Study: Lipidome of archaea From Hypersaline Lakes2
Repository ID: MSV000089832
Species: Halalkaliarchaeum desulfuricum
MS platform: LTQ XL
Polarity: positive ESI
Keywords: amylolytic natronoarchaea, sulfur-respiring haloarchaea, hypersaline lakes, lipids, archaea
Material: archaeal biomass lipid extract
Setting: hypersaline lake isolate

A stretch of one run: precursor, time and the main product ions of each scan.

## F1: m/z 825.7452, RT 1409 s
{547.4132, 999}
{269.0856, 689}
{545.3767, 420}
{548.4064, 252}
{546.3739, 116}
{549.5102, 60}
{177.1083, 60}
{270.1867, 37}
{669.7238, 32}
{671.7844, 29}

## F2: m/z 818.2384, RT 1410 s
{545.4256, 999}
{799.7456, 625}
{543.3743, 600}
{591.6005, 533}
{547.5459, 499}
{247.1791, 495}
{619.4745, 402}
{800.7958, 353}
{815.6201, 247}
{269.1483, 188}
{520.7963, 171}
{475.5077, 164}
{801.6453, 159}
{548.5431, 147}
{750.9341, 137}
{592.4578, 128}
{797.8033, 123}
{265.0573, 123}
{503.5505, 122}
{221.1784, 117}
{177.1497, 95}
{798.8304, 95}

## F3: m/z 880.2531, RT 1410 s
{247.1053, 999}
{845.8178, 233}
{847.8109, 201}
{877.8369, 98}
{846.8006, 83}
{862.7075, 59}
{861.6525, 57}
{844.7797, 53}
{843.7432, 51}
{588.3796, 38}
{579.7375, 38}
{848.7188, 37}
{589.0998, 36}
{863.8050, 31}
{860.9157, 28}
{820.6133, 28}
{859.4510, 21}

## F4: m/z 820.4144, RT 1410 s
{543.4448, 999}
{247.0958, 671}
{269.2216, 562}
{547.4037, 413}
{545.4116, 233}
{522.8809, 197}
{525.0604, 112}
{524.2880, 94}
{667.7811, 82}
{177.1388, 48}
{248.1890, 34}
{521.7578, 32}
{801.6837, 29}
{527.5380, 24}

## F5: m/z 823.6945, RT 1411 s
{269.1262, 999}
{547.3958, 843}
{545.4101, 778}
{543.4719, 468}
{548.4647, 204}
{546.3732, 193}
{544.5939, 164}
{177.0763, 95}
{549.5413, 71}
{669.7070, 55}
{270.1762, 46}
{667.7797, 35}
{670.7552, 29}
{821.7898, 23}

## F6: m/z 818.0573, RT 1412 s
{545.5719, 999}
{543.4315, 474}
{269.0952, 401}
{247.1604, 327}
{799.7797, 213}
{815.8616, 177}
{800.7184, 160}
{547.3647, 148}
{591.4133, 139}
{801.9688, 130}
{619.3853, 112}
{798.8289, 89}
{522.7589, 86}
{520.9211, 68}
{353.2971, 66}
{309.3500, 59}
{601.4763, 58}
{524.7731, 58}
{177.2208, 55}
{205.0988, 54}
{718.7148, 54}
{249.1543, 53}

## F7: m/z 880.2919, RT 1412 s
{247.1224, 999}
{845.7394, 203}
{847.8354, 129}
{877.5767, 106}
{846.7886, 95}
{878.6468, 78}
{844.7476, 61}
{861.8000, 60}
{588.7250, 57}
{848.7690, 56}
{843.8442, 50}
{860.7294, 38}
{579.7504, 33}
{863.8528, 30}
{617.5984, 28}
{724.2636, 23}
{607.8188, 23}
{862.8470, 22}

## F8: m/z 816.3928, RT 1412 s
{547.5801, 999}
{796.7430, 877}
{543.4106, 720}
{798.9438, 606}
{813.6412, 603}
{799.7835, 589}
{757.9629, 257}
{309.2036, 246}
{540.7818, 203}
{771.9024, 200}
{221.2626, 185}
{539.3666, 169}
{465.4943, 164}
{660.9992, 164}
{814.5464, 162}
{435.2230, 156}
{797.5628, 153}
{281.0276, 146}
{371.4469, 146}
{711.5303, 135}
{591.3839, 132}
{781.5159, 132}

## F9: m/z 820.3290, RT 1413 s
{543.4364, 999}
{247.1390, 969}
{269.1548, 518}
{547.4079, 407}
{522.9942, 248}
{545.3873, 237}
{524.9975, 217}
{524.2061, 126}
{667.7567, 81}
{177.0465, 51}
{248.1864, 41}
{522.1452, 38}
{801.6849, 29}
{521.4836, 26}
{527.4623, 24}
{800.9695, 23}

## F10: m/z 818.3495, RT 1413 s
{247.1564, 999}
{545.4410, 779}
{543.4189, 333}
{269.1551, 186}
{547.3117, 143}
{619.4275, 134}
{799.7206, 132}
{520.8889, 116}
{525.1232, 104}
{816.6253, 95}
{800.6679, 80}
{523.1863, 69}
{815.6992, 67}
{591.6000, 61}
{620.5598, 60}
{521.7640, 58}
{801.6853, 56}
{798.9431, 50}
{523.9528, 45}
{665.7245, 43}
{527.4684, 42}
{283.3049, 40}

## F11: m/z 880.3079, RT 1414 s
{247.1825, 999}
{845.7124, 174}
{846.8000, 121}
{847.7412, 104}
{877.5674, 86}
{589.1500, 64}
{843.6397, 62}
{878.5595, 35}
{844.6716, 30}
{588.3625, 29}
{861.6055, 26}
{607.5887, 24}
{862.7129, 24}
{579.6290, 22}
{859.6553, 21}

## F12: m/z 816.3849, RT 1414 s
{547.4520, 999}
{814.6564, 565}
{799.6913, 546}
{798.8098, 535}
{796.6443, 308}
{548.4661, 279}
{797.6076, 270}
{624.1603, 249}
{537.5594, 244}
{268.9866, 235}
{326.3374, 202}
{353.2411, 183}
{800.6310, 177}
{634.7274, 168}
{662.9025, 156}
{543.5810, 145}
{700.5458, 142}
{409.6888, 132}
{573.7029, 128}
{722.7644, 124}
{340.0061, 121}
{759.7178, 120}

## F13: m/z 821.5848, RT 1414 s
{543.3428, 999}
{269.1031, 653}
{547.4460, 327}
{544.4276, 222}
{545.4499, 188}
{247.1035, 117}
{548.4995, 70}
{667.7951, 65}
{176.9960, 60}
{546.6534, 59}
{524.8741, 36}
{270.2268, 28}
{248.0975, 28}
{523.8491, 24}
{525.9843, 21}
{668.7444, 21}

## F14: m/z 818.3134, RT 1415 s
{247.0921, 999}
{545.4968, 523}
{543.5010, 366}
{269.1330, 206}
{522.8997, 160}
{524.9567, 115}
{523.9758, 89}
{248.2445, 87}
{799.6768, 74}
{801.6061, 70}
{547.4096, 68}
{619.3911, 61}
{521.4546, 51}
{816.7311, 48}
{665.6066, 44}
{591.4402, 39}
{520.6526, 38}
{815.8422, 36}
{800.6009, 31}
{503.3689, 27}
{177.1465, 27}
{522.2252, 25}

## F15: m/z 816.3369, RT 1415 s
{547.4503, 999}
{798.8301, 661}
{796.6129, 541}
{797.7367, 490}
{813.6072, 439}
{757.7343, 282}
{535.2224, 273}
{771.7374, 255}
{537.7370, 240}
{247.2343, 218}
{743.8516, 204}
{382.4335, 174}
{781.6907, 153}
{799.8341, 149}
{714.6125, 129}
{548.4293, 113}
{716.4879, 106}
{235.1477, 101}
{749.0528, 101}
{340.8629, 100}
{642.5159, 99}
{362.2598, 93}

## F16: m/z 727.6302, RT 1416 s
{503.3784, 999}
{357.2288, 754}
{313.2431, 566}
{639.5264, 504}
{683.5378, 464}
{221.2251, 402}
{353.2849, 395}
{177.2023, 373}
{265.2495, 373}
{309.3019, 332}
{504.4387, 221}
{684.5228, 204}
{595.5367, 179}
{397.2832, 174}
{441.3149, 167}
{415.3143, 149}
{463.5141, 144}
{640.5657, 125}
{358.2405, 112}
{267.2452, 110}
{621.3915, 103}
{485.3081, 102}

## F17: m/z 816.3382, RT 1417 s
{547.4296, 999}
{797.6289, 679}
{814.1505, 509}
{799.8155, 453}
{247.1711, 400}
{814.8293, 364}
{543.5418, 280}
{798.7675, 258}
{779.4758, 246}
{796.6118, 246}
{473.3953, 234}
{269.0524, 232}
{523.6560, 185}
{800.7452, 179}
{778.7489, 157}
{537.5235, 150}
{721.8685, 145}
{503.4241, 122}
{753.6819, 118}
{732.5409, 110}
{601.0991, 109}
{710.8285, 105}

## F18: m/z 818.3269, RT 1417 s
{247.0673, 999}
{545.4958, 235}
{543.4492, 227}
{520.9848, 138}
{248.1659, 122}
{269.1605, 112}
{522.8248, 81}
{521.9856, 80}
{524.8374, 80}
{523.7861, 51}
{799.5881, 42}
{665.8010, 32}
{800.5956, 30}
{525.9139, 26}
{798.7795, 22}
{591.5483, 20}

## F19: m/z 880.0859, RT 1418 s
{247.1042, 999}
{843.7397, 402}
{844.8521, 275}
{845.7498, 245}
{846.6568, 96}
{588.7595, 70}
{860.2425, 64}
{847.6494, 61}
{877.7410, 59}
{861.5979, 34}
{607.5934, 31}
{862.6585, 29}
{521.2126, 28}
{579.7742, 27}
{863.6853, 26}
{848.9039, 20}

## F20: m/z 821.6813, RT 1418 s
{543.3677, 999}
{269.0887, 726}
{547.4891, 328}
{545.4380, 232}
{544.3859, 231}
{548.4678, 82}
{247.1766, 71}
{667.6346, 58}
{546.4290, 56}
{177.1359, 55}
{270.0876, 30}
{668.7043, 26}
{524.6812, 21}

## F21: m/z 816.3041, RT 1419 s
{543.3755, 999}
{814.7657, 988}
{247.1798, 536}
{813.6691, 519}
{547.6521, 406}
{798.8099, 402}
{799.6393, 304}
{269.0791, 289}
{797.8664, 187}
{736.9103, 184}
{795.6068, 179}
{548.6940, 179}
{503.3698, 177}
{709.5273, 170}
{781.5428, 161}
{779.8492, 148}
{678.0273, 145}
{602.7129, 141}
{525.3685, 130}
{504.7269, 126}
{768.7482, 94}
{749.5711, 88}

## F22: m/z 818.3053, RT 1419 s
{247.1271, 999}
{521.0618, 148}
{543.3651, 113}
{522.1418, 106}
{248.1118, 97}
{545.4576, 82}
{523.1901, 58}
{524.2802, 52}
{269.0760, 49}
{525.0955, 37}
{799.5679, 30}
{519.8559, 28}
{800.6879, 20}

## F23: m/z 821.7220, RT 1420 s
{543.3958, 999}
{269.1078, 644}
{547.3914, 311}
{545.4734, 245}
{544.4864, 228}
{548.4733, 69}
{546.5403, 67}
{177.0763, 53}
{667.8160, 50}
{247.1595, 39}
{270.1495, 30}
{668.7495, 22}

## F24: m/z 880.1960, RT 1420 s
{247.0594, 999}
{843.7165, 256}
{845.7286, 221}
{844.7254, 129}
{877.7827, 94}
{589.1099, 61}
{846.7534, 55}
{847.7047, 49}
{861.5497, 38}
{579.6011, 30}
{862.4753, 26}
{848.7229, 23}
{618.0125, 23}

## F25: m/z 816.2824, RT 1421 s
{543.4323, 999}
{269.1441, 432}
{547.5873, 322}
{813.8998, 214}
{797.5982, 210}
{798.7569, 154}
{799.5578, 150}
{663.9540, 139}
{795.8981, 111}
{475.5699, 90}
{177.1027, 76}
{473.6927, 71}
{471.5255, 70}
{247.1070, 69}
{544.6642, 69}
{800.6163, 67}
{781.6028, 66}
{536.4040, 59}
{778.8981, 52}
{701.6356, 48}
{537.4426, 48}
{194.9966, 47}

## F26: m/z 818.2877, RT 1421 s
{247.0865, 999}
{521.0219, 124}
{248.1542, 108}
{522.0790, 82}
{543.4830, 62}
{523.1317, 61}
{525.0449, 52}
{524.1131, 43}
{269.1980, 35}
{545.4044, 33}

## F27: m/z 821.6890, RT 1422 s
{543.2571, 999}
{269.1099, 742}
{547.4605, 346}
{545.4344, 283}
{544.3765, 238}
{548.4796, 79}
{546.5001, 79}
{667.6507, 72}
{177.1150, 64}
{270.1777, 34}
{668.8200, 31}
{247.1151, 23}

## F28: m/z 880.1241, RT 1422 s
{247.1039, 999}
{843.7172, 439}
{845.7385, 269}
{844.6877, 253}
{877.6821, 148}
{846.7286, 102}
{847.8051, 97}
{861.7834, 51}
{579.6452, 44}
{588.7503, 43}
{860.7006, 36}
{586.6387, 34}
{848.8091, 29}
{849.9300, 28}
{859.7339, 28}
{607.9146, 27}
{862.7161, 25}
{609.4332, 24}
{520.8950, 22}
{863.6840, 21}
{587.3937, 21}

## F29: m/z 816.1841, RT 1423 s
{543.3647, 999}
{269.0393, 253}
{813.6711, 200}
{814.5476, 165}
{799.5106, 160}
{247.1835, 122}
{749.6761, 69}
{798.5358, 51}
{800.4661, 50}
{503.3903, 41}
{620.1082, 40}
{797.7067, 35}
{796.6544, 34}
{795.6885, 32}
{769.6943, 28}
{663.6025, 27}
{709.6145, 27}
{523.3720, 23}
{662.1209, 23}
{177.0739, 21}
{441.5056, 21}

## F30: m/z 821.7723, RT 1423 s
{543.4290, 999}
{269.1264, 718}
{545.4511, 319}
{547.4193, 308}
{544.4861, 243}
{546.5831, 91}
{548.3652, 70}
{667.7703, 56}
{177.0626, 55}
{270.1557, 31}
{668.8929, 26}

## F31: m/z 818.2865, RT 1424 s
{247.0930, 999}
{520.9397, 196}
{543.4594, 136}
{523.0022, 75}
{269.0934, 67}
{545.5392, 65}
{524.4453, 46}
{525.2038, 45}
{522.2685, 29}
{798.8968, 25}
{799.5807, 22}

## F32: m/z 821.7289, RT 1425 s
{543.4393, 999}
{269.0502, 590}
{545.4200, 378}
{547.4826, 276}
{544.4431, 123}
{667.7464, 56}
{177.0969, 48}
{546.3749, 42}
{665.8201, 33}
{251.1008, 21}

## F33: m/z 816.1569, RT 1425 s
{543.4066, 999}
{269.1304, 457}
{247.1819, 213}
{813.6940, 103}
{663.7219, 67}
{797.6769, 58}
{757.4118, 48}
{796.5953, 37}
{177.2292, 32}
{799.9338, 32}
{795.7021, 32}
{798.7244, 27}
{522.9605, 25}
{781.5046, 23}
{451.3196, 21}

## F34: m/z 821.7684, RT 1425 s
{543.3707, 999}
{269.1355, 752}
{545.4622, 400}
{547.4648, 330}
{544.3832, 236}
{546.6027, 91}
{548.4856, 64}
{667.7321, 59}
{177.0138, 59}
{270.1901, 39}

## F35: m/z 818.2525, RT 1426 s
{247.1469, 999}
{543.4264, 278}
{521.0428, 171}
{269.0567, 138}
{522.9064, 112}
{545.4208, 103}
{524.4370, 68}
{520.1898, 36}
{525.1044, 31}
{799.4751, 23}

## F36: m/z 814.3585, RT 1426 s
{812.1334, 999}
{812.8311, 909}
{795.6192, 630}
{537.3463, 375}
{794.5944, 311}
{503.3931, 280}
{779.2310, 258}
{796.5877, 204}
{547.5848, 200}
{541.7533, 185}
{247.2581, 171}
{754.9623, 142}
{797.8394, 111}
{471.3332, 98}
{704.1712, 97}
{777.3547, 95}
{538.3682, 94}
{716.7532, 92}
{470.5168, 89}
{219.1140, 89}
{672.4611, 86}
{531.9995, 77}

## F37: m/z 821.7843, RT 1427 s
{543.4093, 999}
{269.1135, 719}
{545.4894, 384}
{547.4003, 291}
{544.4937, 253}
{546.4875, 103}
{177.0526, 70}
{548.3808, 69}
{667.7693, 45}
{270.1448, 36}
{665.7191, 21}

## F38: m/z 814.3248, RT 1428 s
{812.7328, 999}
{794.5571, 966}
{538.4344, 668}
{811.7350, 645}
{537.5881, 387}
{797.1863, 375}
{798.8198, 261}
{797.8323, 252}
{247.0984, 240}
{741.5134, 221}
{698.5632, 214}
{547.5999, 211}
{778.8917, 188}
{677.4494, 172}
{507.4294, 159}
{737.8205, 152}
{749.5448, 146}
{795.7498, 141}
{552.5072, 135}
{735.7407, 128}
{608.2142, 124}
{759.5224, 123}

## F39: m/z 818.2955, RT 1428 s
{247.1367, 999}
{543.3754, 904}
{269.0437, 471}
{545.4901, 377}
{521.0891, 157}
{523.1782, 85}
{522.4647, 64}
{524.8160, 62}
{544.4070, 47}
{665.8567, 38}
{177.1498, 32}
{799.6863, 28}
{248.1256, 28}
{520.1976, 26}

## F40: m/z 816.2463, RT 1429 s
{543.3528, 999}
{269.0593, 350}
{247.1791, 201}
{663.8026, 34}
{813.7700, 32}
{797.8243, 30}
{177.0861, 29}
{799.6885, 25}

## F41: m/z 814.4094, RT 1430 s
{812.8592, 999}
{794.6831, 754}
{812.1030, 614}
{795.7322, 579}
{796.7216, 467}
{797.6177, 433}
{247.0963, 418}
{537.5556, 396}
{757.2434, 370}
{798.6292, 335}
{547.4074, 319}
{503.5836, 235}
{780.6852, 234}
{685.7718, 228}
{769.3724, 223}
{777.4680, 213}
{504.4858, 178}
{539.6251, 162}
{659.6430, 156}
{756.0108, 153}
{776.7687, 152}
{397.1937, 144}

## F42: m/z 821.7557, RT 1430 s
{543.4822, 999}
{269.0585, 706}
{545.4150, 375}
{544.5848, 273}
{547.4080, 249}
{546.3956, 113}
{177.1438, 64}
{548.5022, 43}
{270.1477, 39}
{667.7489, 38}
{665.7217, 24}

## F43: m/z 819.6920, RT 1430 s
{543.3843, 999}
{269.1172, 570}
{545.4494, 370}
{544.5060, 237}
{247.0697, 167}
{546.5013, 74}
{176.9914, 58}
{665.6072, 49}
{248.0981, 29}
{666.7355, 23}

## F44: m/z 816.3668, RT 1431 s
{247.0820, 999}
{543.4200, 539}
{269.1574, 175}
{521.0928, 144}
{522.3254, 40}
{248.1349, 32}
{520.3129, 31}
{523.1688, 30}
{797.6718, 28}
{663.8008, 25}
{177.0018, 22}
{796.6597, 21}

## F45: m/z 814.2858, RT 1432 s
{247.1183, 999}
{797.6734, 264}
{812.7515, 242}
{520.8146, 216}
{794.6395, 170}
{811.9091, 154}
{796.5986, 118}
{537.3361, 96}
{795.4445, 76}
{538.4641, 75}
{547.3774, 62}
{517.6942, 53}
{589.8162, 50}
{522.8195, 46}
{504.5800, 40}
{777.6216, 39}
{521.4765, 39}
{309.3704, 38}
{725.3694, 38}
{622.4865, 36}
{380.3008, 36}
{485.4370, 34}

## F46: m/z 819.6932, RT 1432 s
{543.3655, 999}
{269.0587, 537}
{545.4781, 335}
{544.4669, 221}
{247.2201, 94}
{546.4962, 57}
{177.0937, 51}
{665.6695, 45}
{270.0680, 24}
{248.2169, 21}

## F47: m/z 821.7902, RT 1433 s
{543.4115, 999}
{269.1426, 661}
{545.4515, 466}
{544.4186, 300}
{547.4306, 170}
{546.4787, 117}
{177.0977, 67}
{270.1435, 46}
{548.5123, 38}
{665.6351, 36}
{667.8307, 29}
{666.7592, 20}

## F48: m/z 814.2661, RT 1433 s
{247.1245, 999}
{811.7471, 179}
{797.7132, 175}
{520.7850, 120}
{537.4556, 89}
{796.6673, 82}
{795.6680, 75}
{794.4603, 71}
{538.5601, 66}
{485.3847, 51}
{519.5751, 46}
{503.4783, 42}
{469.3352, 37}
{521.5673, 35}
{547.6048, 33}
{804.3957, 31}
{504.4407, 28}
{442.2686, 28}
{248.1834, 28}
{765.7319, 26}
{261.1122, 26}
{551.4766, 26}

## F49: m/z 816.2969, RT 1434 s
{247.1029, 999}
{543.5303, 473}
{269.1149, 164}
{521.0526, 124}
{520.4255, 52}
{522.4044, 43}
{523.1530, 32}
{663.6385, 23}

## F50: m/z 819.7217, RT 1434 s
{543.3469, 999}
{269.1174, 572}
{545.4713, 309}
{544.4210, 242}
{546.4300, 56}
{247.1603, 55}
{177.1018, 48}
{665.7048, 40}
{270.2410, 25}

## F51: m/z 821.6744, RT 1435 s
{543.3799, 999}
{269.0961, 671}
{545.3527, 508}
{544.4091, 318}
{547.4461, 132}
{546.3941, 126}
{177.1326, 56}
{665.7750, 46}
{270.0528, 41}
{667.8099, 32}
{548.5234, 25}
{803.6138, 23}

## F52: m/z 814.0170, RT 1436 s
{247.1689, 999}
{811.7624, 319}
{795.3445, 136}
{520.8655, 121}
{248.2060, 84}
{794.4167, 80}
{797.5754, 65}
{796.3341, 62}
{520.2189, 59}
{537.5961, 46}
{521.5016, 40}
{503.3310, 33}
{758.1423, 30}
{778.8738, 29}
{511.4213, 29}
{625.4432, 28}
{745.1950, 27}
{753.5688, 25}
{677.6446, 25}
{767.6647, 25}
{311.3451, 22}
{722.4990, 22}

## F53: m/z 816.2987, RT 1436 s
{247.0784, 999}
{543.3619, 806}
{269.1151, 281}
{520.9737, 164}
{522.7308, 84}
{248.0624, 50}
{663.7270, 48}
{177.0820, 28}
{519.8914, 21}

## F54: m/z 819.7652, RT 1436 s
{543.3614, 999}
{269.0562, 521}
{545.3378, 272}
{544.3380, 259}
{546.4045, 56}
{177.0959, 54}
{665.7271, 36}
{247.1843, 29}
{270.1385, 28}

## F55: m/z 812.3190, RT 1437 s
{810.6937, 999}
{537.5554, 392}
{792.3896, 254}
{551.6071, 153}
{656.6257, 134}
{795.7054, 129}
{809.9125, 129}
{793.6513, 127}
{538.7161, 119}
{523.4295, 103}
{655.5403, 99}
{794.7346, 98}
{767.8205, 96}
{469.4042, 84}
{509.6192, 81}
{719.6653, 70}
{735.1252, 59}
{775.1625, 54}
{415.3430, 52}
{778.0565, 47}
{368.7760, 46}
{624.6969, 45}

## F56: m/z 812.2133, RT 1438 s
{809.7830, 999}
{795.6141, 318}
{655.6850, 311}
{537.4791, 287}
{247.1555, 258}
{792.8111, 254}
{529.5041, 249}
{793.5256, 231}
{358.3823, 220}
{735.8994, 203}
{551.5646, 176}
{528.4698, 151}
{373.3958, 133}
{791.6810, 133}
{794.5491, 124}
{538.5201, 112}
{211.0447, 103}
{511.5172, 103}
{539.4653, 88}
{796.5123, 86}
{752.7971, 70}
{338.8602, 70}

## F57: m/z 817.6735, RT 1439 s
{543.4542, 999}
{269.0732, 388}
{247.1264, 211}
{544.4333, 207}
{663.6439, 44}
{248.2060, 36}
{177.0418, 35}
{520.8477, 20}
{270.1083, 20}

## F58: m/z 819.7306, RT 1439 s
{543.4235, 999}
{269.1526, 468}
{544.4172, 244}
{545.4431, 175}
{177.0582, 37}
{546.3914, 31}
{665.7025, 26}
{663.7624, 25}
{270.1241, 25}

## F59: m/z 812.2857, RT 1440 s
{247.1002, 999}
{809.7739, 325}
{520.8769, 190}
{795.6565, 127}
{794.7116, 107}
{655.3234, 104}
{792.8092, 81}
{735.7922, 75}
{791.6546, 70}
{357.4203, 63}
{656.5788, 56}
{537.6152, 50}
{511.3583, 39}
{777.7445, 37}
{374.4453, 32}
{735.0967, 31}
{538.4904, 28}
{754.6054, 26}
{503.4356, 24}
{521.5732, 24}
{539.6544, 24}
{358.4055, 23}

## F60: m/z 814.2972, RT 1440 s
{247.1995, 999}
{521.1491, 163}
{248.1902, 101}
{522.0787, 53}
{811.8122, 40}
{520.3041, 39}
{794.7772, 38}
{173.0885, 34}
{796.8950, 30}
{795.6227, 28}

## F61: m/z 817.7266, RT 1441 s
{543.3534, 999}
{269.0855, 425}
{544.4556, 225}
{247.0812, 83}
{663.7164, 43}
{177.1092, 41}

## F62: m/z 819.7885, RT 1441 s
{543.3848, 999}
{269.0370, 427}
{544.4052, 244}
{545.4361, 140}
{177.0053, 36}
{663.7143, 26}
{270.2425, 25}
{546.4879, 23}

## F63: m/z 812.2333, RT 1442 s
{247.1363, 999}
{809.6468, 688}
{810.7237, 407}
{655.6369, 332}
{537.4678, 214}
{795.1312, 201}
{528.5642, 187}
{791.7040, 186}
{735.6264, 180}
{520.9680, 153}
{510.5670, 143}
{792.7803, 128}
{538.6274, 126}
{795.8096, 107}
{375.2202, 104}
{793.8132, 95}
{529.4157, 72}
{547.6202, 72}
{656.6450, 66}
{653.5291, 63}
{790.6114, 59}
{172.9099, 59}
